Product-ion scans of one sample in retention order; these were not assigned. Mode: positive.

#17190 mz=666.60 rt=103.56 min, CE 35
peak_mz Relative
293.40 311
310.20 999
311.21 145
325.66 142
333.34 233
366.30 171
369.23 241
376.38 173
389.68 184
470.64 167
491.10 163
520.54 140
546.30 185
559.83 213
583.31 169
587.47 265
590.40 136
591.34 134
594.21 198
601.43 466
608.41 229
612.52 181
618.65 168
619.36 201
622.60 794
637.18 202
649.78 220
650.53 312

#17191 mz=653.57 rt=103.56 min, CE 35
peak_mz Relative
190.89 206
200.99 419
202.07 179
215.09 224
219.02 186
229.07 324
260.70 189
313.19 178
323.49 198
333.50 214
341.32 302
355.43 246
356.41 309
369.27 413
371.10 271
383.28 999
384.33 587
389.48 284
390.38 221
401.22 363
406.58 230
429.58 138
587.51 357
590.98 257
591.70 184
605.30 395
636.32 690
637.13 416

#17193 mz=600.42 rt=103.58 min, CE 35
peak_mz Relative
207.16 113
221.10 318
237.14 257
248.08 143
274.03 135
286.31 143
287.31 112
299.35 115
313.28 99
325.19 289
352.30 767
374.30 108
377.45 184
383.27 103
442.48 96
454.43 161
463.33 142
502.22 148
507.32 238
508.37 645
519.32 116
520.31 999
542.49 97
564.46 180
581.62 98
582.43 782
583.26 179
585.37 203

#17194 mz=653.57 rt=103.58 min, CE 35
peak_mz Relative
201.05 245
215.09 87
219.03 121
233.02 89
285.13 61
297.29 60
312.94 66
315.28 81
333.21 107
341.23 67
345.34 75
351.14 110
355.33 85
369.26 87
371.25 194
383.27 999
384.37 74
389.13 242
401.18 239
431.32 100
463.21 64
571.29 62
593.22 64
597.47 73
603.35 105
621.55 77
634.90 299
635.60 191

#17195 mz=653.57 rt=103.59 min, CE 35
peak_mz Relative
187.12 160
189.06 126
201.16 261
202.07 193
205.00 163
206.15 124
215.12 303
219.04 129
233.12 207
247.18 122
253.01 122
255.36 145
333.11 358
341.11 161
347.21 247
355.34 233
369.18 133
383.24 999
384.36 646
388.90 216
401.44 218
402.20 147
587.36 178
605.42 415
608.23 146
622.71 160
635.67 142
636.67 397

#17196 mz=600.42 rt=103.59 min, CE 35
peak_mz Relative
208.88 85
212.40 83
221.06 110
233.19 83
237.13 221
251.16 73
286.22 129
325.03 124
327.29 88
349.34 88
350.89 86
352.26 163
353.27 329
389.39 89
455.48 155
464.36 107
471.15 126
491.35 142
495.37 76
508.22 184
509.44 335
513.33 98
516.35 131
520.33 190
521.35 524
527.00 123
543.30 79
583.43 999

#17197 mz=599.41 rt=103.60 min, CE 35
peak_mz Relative
207.00 40
209.08 60
221.18 129
225.16 41
233.16 40
236.97 64
247.12 53
281.11 63
285.11 39
291.21 46
299.31 59
313.04 52
359.19 111
364.59 49
377.32 110
387.34 80
391.26 84
419.34 49
441.42 100
489.53 45
507.35 999
525.27 49
531.26 48
541.54 43
543.38 47
550.35 44
563.41 83
581.40 696

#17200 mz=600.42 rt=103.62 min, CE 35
peak_mz Relative
221.13 380
237.20 324
248.14 131
251.23 94
274.14 153
286.20 235
287.16 95
299.16 236
325.29 155
352.19 838
365.29 157
377.39 103
383.36 93
391.36 121
419.12 100
454.40 140
463.42 116
487.44 99
490.40 147
493.89 106
502.37 119
507.35 706
508.37 646
520.33 999
563.40 96
564.34 102
581.59 496
582.46 848

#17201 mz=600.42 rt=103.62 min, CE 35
peak_mz Relative
208.27 111
222.16 188
237.15 243
238.10 111
248.13 138
274.11 128
352.34 407
353.36 492
381.15 141
391.39 120
397.37 180
442.51 124
443.36 160
454.82 179
455.46 109
460.44 122
464.52 166
508.15 308
509.41 526
520.65 153
521.37 743
526.33 114
543.52 128
565.14 134
567.23 113
582.69 463
583.47 999
586.51 187

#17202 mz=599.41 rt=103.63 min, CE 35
peak_mz Relative
194.96 27
207.03 61
209.11 49
221.16 135
223.13 34
225.15 51
235.07 37
247.23 35
281.15 48
285.20 27
287.33 30
299.34 46
303.34 32
359.30 32
364.29 49
365.29 33
373.29 38
377.18 53
391.35 86
419.40 28
441.33 71
489.48 45
507.34 999
525.24 48
543.31 33
563.40 67
580.69 62
581.41 490

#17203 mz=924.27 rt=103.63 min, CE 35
peak_mz Relative
457.09 183
479.43 226
491.54 183
536.58 554
601.65 412
608.87 209
646.70 220
697.40 304
706.43 260
716.77 170
723.60 253
751.75 271
769.48 373
785.80 202
825.60 313
826.49 513
828.74 333
837.67 379
850.75 233
864.19 277
865.64 999
877.13 170
879.49 337
881.67 231
889.81 210
893.45 944
907.78 571
908.98 283

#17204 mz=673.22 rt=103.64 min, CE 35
peak_mz Relative
293.15 113
369.46 122
375.31 165
378.20 99
381.14 138
395.03 112
429.08 129
435.31 137
459.20 999
484.28 155
514.38 106
545.46 106
547.02 120
586.87 131
599.58 162
604.80 109
606.09 114
609.39 203
613.23 167
615.48 382
623.38 289
627.54 135
629.51 126
636.75 291
641.53 125
654.42 546
655.49 947
656.48 164

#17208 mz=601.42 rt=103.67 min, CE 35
peak_mz Relative
208.98 96
221.16 340
237.12 104
238.31 133
286.22 206
312.44 110
326.50 97
332.15 87
351.83 265
352.61 291
353.29 671
364.33 122
365.50 146
389.31 110
463.59 122
464.48 154
502.98 114
508.19 181
509.41 483
515.35 94
521.26 599
534.47 107
541.14 107
565.50 138
582.53 194
583.51 999
584.43 130
586.52 88

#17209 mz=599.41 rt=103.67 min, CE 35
peak_mz Relative
197.07 30
203.01 32
207.16 85
209.13 49
221.07 168
223.16 28
225.11 27
233.15 42
237.19 30
247.19 30
273.16 36
281.27 52
299.30 28
303.15 33
364.28 38
377.26 77
391.24 89
401.32 31
415.30 30
441.35 83
489.43 67
493.44 51
507.32 999
525.17 41
545.38 28
549.85 27
563.63 91
581.42 445

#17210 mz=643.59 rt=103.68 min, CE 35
peak_mz Relative
308.41 104
309.33 30
321.28 19
333.36 17
335.41 999
336.39 297
337.52 17
356.05 15
374.28 23
423.28 16
424.32 28
431.45 16
455.27 16
459.47 15
467.20 14
499.35 38
525.66 39
541.46 22
558.30 17
583.39 41
585.45 75
594.48 24
597.18 32
607.23 30
608.47 27
616.51 25
625.33 143
626.48 30

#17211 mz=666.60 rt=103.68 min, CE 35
peak_mz Relative
283.15 104
301.05 108
302.07 80
310.14 999
311.37 116
312.27 92
341.27 136
343.12 132
347.36 138
361.15 91
430.02 85
486.31 81
507.45 90
538.33 125
545.49 139
561.13 203
565.27 123
592.71 107
594.15 107
605.51 326
608.39 163
619.07 621
622.70 978
623.59 153
632.64 376
637.27 696
650.59 357
651.35 92

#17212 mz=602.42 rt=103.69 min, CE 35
peak_mz Relative
208.31 320
221.12 344
237.12 253
249.11 281
267.15 208
301.69 225
305.53 361
323.09 197
342.15 258
343.27 206
348.99 199
352.11 199
353.21 450
354.07 274
421.31 191
464.13 241
504.64 348
508.60 252
510.84 286
521.06 193
522.30 614
535.27 259
553.06 413
570.88 228
582.44 258
583.76 614
584.59 999
585.61 433

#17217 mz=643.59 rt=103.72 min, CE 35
peak_mz Relative
223.09 30
308.28 50
309.37 28
333.36 56
335.34 999
336.41 278
351.13 22
363.29 28
371.99 30
411.35 21
421.12 24
426.15 32
436.33 30
451.52 21
513.15 30
536.13 28
548.10 31
551.35 26
555.41 27
558.77 25
569.31 22
572.85 36
576.27 24
585.40 103
594.44 27
597.09 21
625.51 236
643.68 40

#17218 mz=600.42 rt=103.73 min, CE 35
peak_mz Relative
179.07 98
237.17 213
241.91 106
275.12 120
283.83 82
286.15 120
295.00 120
325.23 153
338.31 96
347.28 79
353.48 83
354.29 141
390.53 79
394.47 145
463.20 126
481.38 105
494.62 146
504.54 83
510.26 266
519.59 104
522.50 159
534.63 86
539.27 150
543.68 87
566.54 136
583.84 89
584.49 999
587.34 87

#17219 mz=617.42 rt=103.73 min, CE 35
peak_mz Relative
221.06 66
233.09 73
251.34 67
266.94 111
282.17 84
286.21 133
309.33 566
310.51 151
333.30 55
335.48 510
336.48 118
345.33 60
373.39 100
377.33 59
409.28 67
434.48 53
513.42 70
515.64 68
529.41 105
543.42 107
555.49 53
556.84 56
557.64 97
559.55 53
571.32 99
581.39 169
589.17 52
599.33 999

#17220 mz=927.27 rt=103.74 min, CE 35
peak_mz Relative
413.31 487
466.46 310
474.36 614
479.64 539
493.33 328
519.85 619
529.65 361
532.63 332
589.44 631
621.48 319
635.35 311
653.61 344
657.69 542
707.15 338
712.92 345
781.03 464
825.84 561
838.59 407
840.11 536
848.74 312
852.58 326
859.51 802
865.83 370
866.77 356
868.88 398
890.37 449
894.02 369
908.39 999

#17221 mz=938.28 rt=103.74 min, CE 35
peak_mz Relative
281.14 818
307.36 250
321.51 313
324.94 229
355.26 251
401.23 193
417.19 999
429.05 462
447.57 230
449.01 259
471.30 267
504.48 239
559.12 185
593.28 308
601.95 235
621.13 210
687.19 219
705.69 186
813.52 213
849.74 297
856.59 235
863.49 313
874.37 335
878.64 254
879.58 436
880.70 188
919.79 216
920.60 589

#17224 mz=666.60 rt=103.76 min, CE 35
peak_mz Relative
283.43 338
329.27 175
352.34 225
381.27 181
385.20 177
389.40 227
411.78 217
437.09 278
443.57 223
527.54 197
535.26 194
551.11 177
579.25 340
586.63 212
593.10 171
600.52 174
607.31 309
608.59 216
613.21 243
618.15 463
621.16 252
622.62 497
626.72 245
631.68 249
635.82 260
636.51 166
649.17 804
649.82 999

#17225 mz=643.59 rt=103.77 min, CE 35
peak_mz Relative
211.04 34
227.01 25
246.58 28
309.36 33
310.59 27
312.63 19
326.95 25
333.34 32
335.43 999
336.47 315
337.30 28
363.19 22
391.01 29
455.34 23
513.41 20
525.67 40
555.36 78
569.24 23
571.80 43
572.65 20
576.10 72
583.23 41
585.67 58
592.16 21
597.54 53
607.50 34
625.38 130
626.18 21

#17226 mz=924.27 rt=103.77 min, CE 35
peak_mz Relative
344.46 223
351.35 325
453.14 284
547.42 728
573.33 463
576.26 283
577.49 331
581.24 257
592.50 365
601.23 999
606.08 299
612.37 244
625.29 314
688.94 677
729.59 611
737.17 349
751.46 742
779.53 283
792.85 248
800.18 509
835.59 477
839.91 417
859.80 352
865.79 311
891.70 529
905.55 747
906.19 294
907.18 577

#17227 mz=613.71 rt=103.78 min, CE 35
peak_mz Relative
237.04 123
250.96 276
295.41 298
297.24 135
306.61 190
307.38 457
308.34 396
309.50 205
321.15 113
331.22 181
333.38 333
365.31 242
391.40 138
407.19 137
438.87 182
469.49 115
509.55 202
523.09 113
525.29 224
527.63 300
564.12 220
567.60 242
568.68 153
577.27 128
577.92 292
582.00 190
595.38 999
596.27 519

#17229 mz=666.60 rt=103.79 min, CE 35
peak_mz Relative
279.27 250
315.52 145
381.36 252
432.90 168
461.89 258
480.44 215
506.16 180
529.69 218
536.26 170
550.55 189
554.23 206
557.48 205
562.45 136
575.14 145
599.02 156
603.34 474
610.09 157
613.32 157
616.56 355
617.43 461
620.68 215
625.52 200
630.73 170
631.46 128
635.13 925
647.71 398
648.43 999
649.49 321

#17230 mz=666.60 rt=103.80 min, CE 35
peak_mz Relative
283.48 66
284.32 61
310.17 104
311.39 68
327.31 61
377.41 149
379.12 63
389.29 73
401.30 69
414.31 58
419.49 64
445.36 81
466.94 84
505.26 66
531.39 152
564.22 88
575.53 68
586.24 61
591.47 88
593.20 148
604.05 122
607.31 145
618.11 193
621.10 78
631.63 68
635.84 100
649.39 999
650.47 234

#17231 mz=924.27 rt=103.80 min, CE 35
peak_mz Relative
360.28 320
443.23 389
447.22 339
449.34 293
488.90 518
495.46 280
519.44 312
547.61 301
571.03 301
573.32 303
613.37 272
653.45 281
660.46 301
670.70 340
698.79 787
715.85 369
727.59 278
821.72 280
839.35 370
852.08 335
857.74 505
868.01 444
879.53 947
888.48 400
891.61 656
906.77 999
907.54 701
908.15 398

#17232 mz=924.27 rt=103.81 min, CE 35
peak_mz Relative
263.16 402
324.95 260
429.19 587
433.34 254
481.26 546
503.34 253
541.13 411
563.74 439
603.36 582
633.46 421
698.73 506
703.56 227
719.51 212
728.90 253
730.38 277
757.63 210
766.34 236
794.38 384
800.53 421
814.83 337
820.55 277
835.83 536
842.74 421
862.61 305
879.51 444
896.26 320
905.88 999
907.01 352

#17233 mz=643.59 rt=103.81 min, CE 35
peak_mz Relative
211.22 83
213.17 83
223.12 91
229.36 111
281.24 89
299.44 127
300.96 83
309.44 125
335.43 999
336.37 959
337.42 334
338.83 89
355.96 86
363.15 121
417.23 197
460.92 133
535.28 141
543.26 86
557.26 140
559.41 99
566.36 128
586.60 105
594.58 117
595.22 344
598.56 158
612.54 96
626.47 721
627.32 159

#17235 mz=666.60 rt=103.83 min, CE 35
peak_mz Relative
241.27 208
283.36 201
311.26 210
448.10 204
454.46 184
459.77 180
460.60 456
497.36 260
508.92 235
536.29 163
551.39 237
553.54 224
575.20 163
581.32 228
592.37 285
599.52 626
600.63 425
603.62 388
604.80 175
616.48 157
617.28 769
622.18 289
630.59 438
634.77 491
635.53 559
647.52 421
648.47 999
649.48 450

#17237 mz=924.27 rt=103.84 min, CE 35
peak_mz Relative
514.61 564
519.14 288
688.91 324
693.75 354
698.98 341
704.31 561
731.52 320
736.55 457
763.11 584
765.66 404
770.77 334
778.49 273
790.48 472
824.38 381
835.70 435
836.82 433
842.62 340
847.89 412
862.63 319
864.58 577
865.30 583
866.51 269
875.63 999
878.24 531
889.48 758
890.25 355
892.51 281
907.02 309

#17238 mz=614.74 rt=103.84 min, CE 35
peak_mz Relative
181.09 79
217.08 117
297.35 116
307.32 536
310.30 135
311.19 82
333.44 241
356.95 87
369.16 85
371.25 110
433.40 116
461.27 79
473.41 85
483.26 255
528.86 126
531.03 116
539.88 136
547.51 199
551.03 89
557.34 81
565.23 289
573.28 121
579.00 133
582.52 133
583.28 229
596.14 301
596.76 288
597.43 999

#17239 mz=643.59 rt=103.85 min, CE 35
peak_mz Relative
247.45 69
309.29 104
335.34 487
336.33 999
337.50 211
349.13 74
371.31 81
445.53 59
467.36 80
475.30 54
495.88 56
512.91 57
514.29 78
515.40 93
519.33 100
537.26 82
559.31 100
570.13 96
576.86 169
586.73 115
587.47 93
594.74 77
599.43 72
613.46 103
625.72 78
626.36 112
627.00 310
627.63 73

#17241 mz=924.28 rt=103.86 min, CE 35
peak_mz Relative
333.65 248
403.20 309
420.24 370
429.16 339
437.80 414
491.08 244
533.14 352
537.18 369
581.20 233
644.51 231
657.75 307
701.46 254
707.83 256
744.55 239
747.03 372
765.51 384
770.18 588
793.49 227
794.64 679
837.86 269
859.75 348
866.43 341
871.10 294
880.79 288
890.12 365
895.41 268
906.83 999
907.95 436

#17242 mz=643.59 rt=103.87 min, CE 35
peak_mz Relative
213.20 119
233.31 129
308.07 168
315.38 148
326.97 148
335.40 781
336.45 999
337.35 701
339.30 118
390.28 133
463.24 165
485.22 126
523.26 126
556.29 190
557.01 121
559.44 156
566.35 227
577.28 150
581.97 198
585.72 124
586.79 148
598.95 207
607.85 130
609.10 153
616.23 180
625.85 173
626.58 429
627.31 198

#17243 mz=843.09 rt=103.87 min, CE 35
peak_mz Relative
325.26 362
329.42 953
397.34 658
417.40 412
524.57 636
528.08 536
531.16 803
535.33 816
565.44 362
581.40 390
585.05 435
681.44 411
683.38 419
693.28 592
711.39 539
726.09 483
734.34 510
740.51 848
750.22 789
754.95 431
759.56 851
763.44 428
768.19 994
769.23 390
797.94 447
810.26 374
824.38 398
825.70 999

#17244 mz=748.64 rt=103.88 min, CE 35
peak_mz Relative
310.59 233
383.63 180
479.92 171
491.62 229
493.36 348
534.45 174
575.28 162
600.05 199
640.87 175
644.25 265
646.37 221
659.78 166
664.36 259
672.51 155
675.20 192
680.06 260
688.53 251
689.45 279
690.69 174
691.86 208
699.16 331
701.83 325
711.53 257
712.40 344
720.29 165
730.25 884
731.09 999
748.66 164

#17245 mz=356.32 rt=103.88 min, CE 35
peak_mz Relative
144.74 25
172.01 26
174.29 59
178.08 29
195.82 40
225.12 47
227.28 24
229.33 34
230.16 52
251.07 43
254.05 43
258.28 27
267.90 238
275.00 35
296.25 54
297.27 80
306.99 88
310.31 999
313.02 74
315.53 37
325.16 113
326.31 28
333.10 43
338.28 588
339.23 36
341.03 34
342.02 30
356.54 35

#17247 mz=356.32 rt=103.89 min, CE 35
peak_mz Relative
145.13 27
151.17 19
180.97 19
199.32 21
224.68 39
230.50 28
267.08 53
268.09 150
269.05 43
274.16 31
278.22 25
281.03 97
284.61 24
285.73 30
293.23 29
296.47 20
307.32 58
310.36 999
311.27 25
312.07 25
315.28 139
318.54 19
320.28 58
324.98 21
325.93 28
329.28 21
338.20 524
339.10 24

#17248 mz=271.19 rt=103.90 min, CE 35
peak_mz Relative
87.94 78
111.63 94
120.95 129
145.07 240
146.99 87
158.05 926
159.16 617
161.17 86
162.97 115
170.60 58
186.30 457
189.27 58
196.85 87
198.12 94
201.02 91
204.83 121
211.26 195
215.12 297
228.17 145
229.01 189
229.76 153
235.34 152
240.17 91
253.19 999
254.19 265
256.29 242
257.01 50
271.49 99

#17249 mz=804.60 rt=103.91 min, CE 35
peak_mz Relative
265.09 64
298.84 70
301.27 258
309.19 54
327.33 120
329.01 59
501.28 145
517.04 94
527.24 98
531.65 42
590.82 55
591.43 43
593.27 62
601.71 41
659.67 73
680.48 66
699.24 73
743.38 112
744.56 69
746.11 52
747.79 104
748.87 135
754.95 139
755.85 70
785.77 104
786.81 347
787.47 999
804.75 57

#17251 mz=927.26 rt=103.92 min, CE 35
peak_mz Relative
266.97 398
493.49 518
628.86 203
649.10 695
652.17 286
654.56 235
669.73 198
716.87 247
738.36 322
780.49 858
781.43 323
782.47 387
793.41 365
796.49 381
812.46 431
823.01 257
839.62 258
863.19 329
864.89 218
867.64 254
869.72 344
882.02 439
882.93 610
883.95 217
891.73 360
908.24 257
909.70 999
927.62 568

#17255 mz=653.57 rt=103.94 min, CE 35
peak_mz Relative
186.98 114
200.98 187
204.84 110
215.03 230
219.11 146
229.14 142
271.10 120
285.04 178
313.31 150
333.19 155
340.97 112
350.89 139
355.21 373
369.29 254
371.27 99
373.25 103
383.29 999
389.32 210
401.10 326
406.84 124
537.39 121
586.39 180
593.32 133
603.62 152
604.52 142
621.39 149
634.74 310
635.56 461

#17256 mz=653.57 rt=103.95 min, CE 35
peak_mz Relative
201.12 360
202.01 194
215.18 372
229.13 180
232.95 270
299.05 235
300.38 168
324.71 177
327.05 298
333.13 357
347.66 164
351.32 248
355.18 198
369.22 181
370.38 204
383.17 999
384.22 741
389.34 218
401.19 641
402.09 466
568.24 175
587.35 549
601.49 199
604.66 184
605.35 319
622.85 188
636.19 985
637.14 235

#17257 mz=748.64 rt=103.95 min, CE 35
peak_mz Relative
308.11 340
310.30 250
337.39 364
379.49 241
414.98 233
456.34 310
477.08 640
492.32 207
558.34 253
570.67 294
587.77 235
594.55 491
601.31 236
603.68 226
612.62 267
655.11 337
664.17 419
664.87 274
683.16 209
688.24 643
695.31 206
702.76 255
703.60 312
705.42 382
713.03 201
717.42 495
729.77 999
731.00 585

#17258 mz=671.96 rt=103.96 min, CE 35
peak_mz Relative
251.31 114
267.32 157
320.30 137
324.20 115
337.09 145
363.40 120
365.48 162
439.62 187
453.14 116
459.32 124
469.52 133
479.35 112
517.06 123
572.13 155
583.42 194
585.74 145
608.31 154
611.61 161
613.24 192
614.71 132
622.28 407
626.96 143
628.52 145
636.08 277
640.12 120
653.32 999
654.07 440
654.89 155

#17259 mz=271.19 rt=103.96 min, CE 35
peak_mz Relative
94.94 96
122.94 60
124.98 58
129.12 48
129.99 137
156.85 72
158.04 999
159.10 89
167.28 89
168.97 75
173.07 163
181.16 74
193.06 87
194.04 143
205.09 44
210.22 49
211.05 59
213.00 120
218.14 51
225.10 42
228.83 153
235.08 71
236.66 53
240.19 61
243.09 198
253.06 770
254.26 231
255.24 53

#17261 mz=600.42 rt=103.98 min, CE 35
peak_mz Relative
207.06 165
209.23 121
221.19 320
233.17 130
237.15 362
248.15 116
274.21 185
286.12 135
287.23 120
299.21 131
325.25 300
352.26 662
361.26 114
378.21 150
390.95 129
441.31 112
490.45 171
502.47 169
507.41 863
508.44 813
519.67 114
520.34 999
563.64 119
564.45 184
581.45 593
582.38 911
583.02 131
585.45 205

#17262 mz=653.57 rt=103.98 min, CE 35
peak_mz Relative
201.06 124
215.28 93
218.92 245
257.33 104
319.14 96
327.07 178
333.31 105
341.14 162
355.26 160
369.26 156
371.35 298
383.29 999
389.27 151
401.13 355
406.95 126
418.99 95
445.29 102
479.47 97
523.32 105
579.36 91
586.34 142
603.15 113
604.46 153
621.32 101
622.33 94
634.58 202
635.53 488
636.36 101

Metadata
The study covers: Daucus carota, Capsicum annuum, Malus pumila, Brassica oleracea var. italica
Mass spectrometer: LTQ-FT (Thermo Fisher Scientific)
Sample: tissue: root; organism: Daucus carota; isolate: KDRI2022_SE62_KP004
Dataset: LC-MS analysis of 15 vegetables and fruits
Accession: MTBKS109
